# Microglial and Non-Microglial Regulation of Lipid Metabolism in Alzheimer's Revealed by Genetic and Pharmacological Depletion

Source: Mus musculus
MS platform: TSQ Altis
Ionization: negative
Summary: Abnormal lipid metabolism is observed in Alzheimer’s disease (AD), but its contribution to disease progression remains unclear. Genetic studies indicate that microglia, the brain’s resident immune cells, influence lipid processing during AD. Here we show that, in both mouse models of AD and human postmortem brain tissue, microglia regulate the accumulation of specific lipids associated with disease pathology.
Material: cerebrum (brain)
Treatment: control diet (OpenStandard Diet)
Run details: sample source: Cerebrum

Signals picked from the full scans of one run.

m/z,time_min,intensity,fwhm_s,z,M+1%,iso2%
607.8,0.39,6.6e4,15,-,-,-
509.7,0.39,5.2e4,4,-,-,-
927.9,0.39,5.2e4,8,-,-,-
978.5,0.39,4.5e4,4,-,-,-
936.5,0.39,4.4e4,3,-,-,-
950.7,0.39,3.6e4,3,-,-,-
530.8,0.40,9.5e4,16,-,-,-
646.9,0.40,8.6e4,5,-,-,-
627.0,0.40,7.9e4,6,-,-,-
855.6,0.40,7.7e4,3,-,-,-
640.1,0.40,6.9e4,6,-,-,-
636.0,0.40,6.8e4,14,-,-,-
962.7,0.40,6.3e4,6,1,93,-
511.8,0.40,5.7e4,7,-,-,-
609.7,0.40,4.9e4,5,-,-,-
996.5,0.40,4.4e4,5,-,-,-
528.8,0.41,1.1e5,6,-,-,-
575.7,0.41,1.1e5,5,-,-,-
653.6,0.41,1.0e5,3,-,-,-
629.8,0.41,8.7e4,7,-,-,-
905.4,0.41,8.1e4,4,-,-,-
610.7,0.41,7.6e4,5,-,-,-
674.9,0.41,7.5e4,3,-,-,-
655.7,0.41,7.4e4,7,-,-,-
666.8,0.41,7.3e4,5,-,-,-
999.4,0.41,4.9e4,7,-,-,-
644.9,0.42,8.8e4,10,-,-,-
595.2,0.42,6.5e4,5,-,-,-
923.8,0.42,6.0e4,3,-,-,-
975.9,0.42,4.8e4,3,-,-,-
948.6,0.42,4.1e4,3,-,-,-
872.7,0.43,6.2e4,8,-,-,-
